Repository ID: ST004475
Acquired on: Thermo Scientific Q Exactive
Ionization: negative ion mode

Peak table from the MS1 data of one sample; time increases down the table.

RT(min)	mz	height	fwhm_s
6.64	189.013	1.4e5	20
6.65	186.038	1.6e5	23
6.65	106.041	5.0e4	7
6.66	187.098	2.0e5	13
6.68	182.922	8.8e4	9
6.69	144.975	4.0e4	17
6.73	71.014	2.0e5	8
6.73	348.087	3.5e4	7
6.74	165.019	3.6e5	20
6.74	398.120	8.5e4	14
6.74	143.035	4.9e4	176
6.74	122.025	4.2e4	11
6.76	173.082	8.8e4	45
6.77	201.077	8.4e4	172
6.77	253.009	3.4e4	13
6.78	140.964	3.7e5	4
6.78	171.006	5.1e4	11
6.80	219.087	5.7e4	34
6.80	418.326	3.8e4	99
6.81	205.072	9.8e4	50
6.81	159.939	5.0e4	26
6.82	141.072	2.2e5	4
6.83	182.922	1.1e5	8
6.83	154.942	3.2e4	13
6.84	84.028	1.5e5	555
6.84	204.970	1.1e5	5
6.84	189.077	5.1e4	72
6.84	187.109	4.2e4	9
6.86	148.991	3.3e4	7
6.87	160.935	1.5e5	27
6.87	182.921	1.1e5	4
6.87	187.061	8.4e4	73
6.89	256.091	3.8e4	15
6.91	273.053	1.2e5	8
6.91	217.072	5.4e4	17
6.92	207.081	8.5e4	8
6.92	187.109	5.0e4	5
6.94	132.965	4.7e4	14
6.96	311.169	1.3e5	115
6.96	83.050	4.4e4	11
6.96	125.946	4.1e4	13
6.97	122.025	4.2e4	16
6.97	145.989	3.2e4	7
7.02	215.052	1.4e5	18
7.02	318.034	3.1e4	19
7.03	186.104	1.6e5	411
7.04	132.966	5.2e4	4
7.06	320.092	1.6e5	14
7.06	296.052	9.6e4	16
7.06	84.022	3.4e4	125
7.07	144.067	8.4e4	8
7.07	133.063	5.4e4	22
7.07	170.046	3.1e4	8
7.09	204.970	8.4e4	9
7.10	347.103	1.4e5	13
7.10	118.993	4.6e4	7
7.10	122.025	4.0e4	6
7.11	133.064	3.4e4	4
7.12	140.964	3.6e5	5
7.12	119.077	3.6e4	4
7.13	161.046	3.6e5	48
7.13	404.105	4.8e4	14
7.13	168.013	4.7e4	68
7.13	103.025	4.4e4	95
7.13	113.989	3.1e4	73
7.13	154.942	3.0e4	8
7.14	341.109	2.4e5	16
7.14	483.133	4.4e4	14
7.15	104.021	2.8e5	127
7.15	141.070	2.1e5	4
7.16	123.859	8.0e4	5
7.16	125.855	6.0e4	5
7.16	83.001	5.0e4	5
7.17	116.979	7.6e4	5
7.17	118.994	4.2e4	5
7.17	132.966	3.9e4	5
7.18	123.946	8.4e4	7
7.18	125.945	6.3e4	7
7.18	119.077	4.8e4	25
7.19	173.045	1.0e5	93
7.19	242.052	4.3e4	15
7.20	129.019	3.0e5	54
7.20	99.009	2.2e5	10
7.20	193.035	2.0e5	13
7.22	146.102	4.9e4	16
7.23	204.971	1.0e5	19
7.23	212.093	8.6e4	8
7.24	123.858	8.9e4	5
7.24	125.854	6.5e4	5
7.24	83.001	5.1e4	9
7.25	117.060	5.8e4	12
7.27	121.032	8.0e4	16
7.28	121.039	4.3e4	54
7.28	154.942	3.8e4	6
7.30	140.963	3.6e5	3
7.30	123.858	9.1e4	2
7.31	145.989	9.8e4	14
7.32	141.071	3.3e5	4
7.33	273.992	7.5e4	26
7.33	154.942	3.1e4	4
7.34	182.922	1.3e5	19
7.34	123.946	9.7e4	10
7.34	125.945	8.5e4	13
7.34	119.077	4.9e4	13
7.34	89.941	3.7e4	13
7.36	158.911	3.3e4	34
7.38	182.921	1.5e5	2
7.39	123.989	1.1e5	98
7.39	269.889	3.9e4	19
7.39	123.036	3.3e4	15
7.41	332.034	6.5e4	24
7.43	182.921	1.5e5	4
7.43	146.102	1.3e5	4
7.43	133.063	7.9e4	9
7.43	98.056	5.6e4	8
7.43	399.037	3.8e4	18
7.43	313.985	3.5e4	32
7.44	355.995	4.2e4	26
7.46	83.001	4.8e4	17
7.47	176.817	7.3e4	88
7.48	140.964	3.3e5	5
7.48	141.071	3.1e5	4
7.48	159.030	3.4e4	65
7.48	182.921	1.3e5	5
7.48	164.042	8.3e4	106
7.48	266.005	3.4e4	25
7.48	112.923	3.2e4	33
7.49	228.049	3.1e5	14
7.49	231.023	2.8e5	8
7.49	315.081	2.7e5	9
7.49	337.063	2.2e5	10
7.49	159.887	1.0e5	38
7.49	288.120	9.6e4	10
7.49	244.014	4.2e4	10
7.49	161.885	3.8e4	25
7.49	550.062	3.5e4	8
7.49	506.098	3.4e4	11
7.49	271.888	3.4e4	25
7.50	141.070	1.9e5	3
7.50	181.917	5.1e4	32
7.50	261.987	4.8e4	13
7.50	275.114	3.1e4	41
7.51	182.922	1.3e5	8
7.51	122.025	1.0e5	13
7.51	147.043	6.2e4	13
7.51	203.930	5.5e4	85
7.51	186.957	3.2e4	13
7.52	105.955	2.6e5	45
7.52	166.014	1.7e5	21
7.52	253.005	4.9e4	21
7.52	100.040	3.8e4	15
7.52	528.080	3.3e4	9
7.53	250.031	3.7e5	22
7.53	359.045	1.6e5	13
7.53	157.871	1.3e5	83
7.53	290.023	7.5e4	28
7.53	158.909	3.3e4	33
7.54	180.957	3.9e4	29
7.55	138.860	1.4e5	47
7.55	208.020	6.2e4	25
7.55	204.970	6.0e4	3
7.55	118.994	4.2e4	5
7.55	169.031	4.0e4	14
7.56	178.815	9.6e4	90
7.56	664.117	7.0e4	9
7.56	144.030	3.5e4	20
7.57	150.921	2.0e5	106
7.58	123.946	1.2e5	8
7.58	125.945	9.3e4	4
7.58	98.055	6.8e4	7
7.58	173.057	5.5e4	10
7.59	132.965	2.5e5	4
7.59	133.063	1.9e5	4
7.59	123.858	1.4e5	8
7.59	125.854	1.1e5	8
7.59	97.993	7.4e4	8
7.60	140.963	3.7e5	11
7.60	152.919	9.5e4	104
7.60	118.994	4.8e4	17
7.60	156.998	4.6e4	155
7.61	122.025	9.1e4	5
7.62	198.954	3.4e4	34
7.63	141.071	3.7e5	12
7.63	123.946	1.5e5	17
7.63	125.945	1.1e5	17
7.64	413.124	4.2e4	9
7.64	178.880	3.8e4	51
7.65	72.993	8.5e4	28
7.67	105.961	5.2e4	132
7.68	159.011	5.0e4	13
7.68	119.077	4.9e4	21
7.68	366.990	4.3e4	16
7.68	136.024	4.1e4	3
7.70	140.963	3.5e5	3
7.71	157.872	2.5e5	107
7.71	132.965	2.5e5	8
7.71	123.858	1.4e5	8
7.71	125.855	1.1e5	12
7.71	118.993	4.7e4	13
7.71	410.563	3.1e4	13
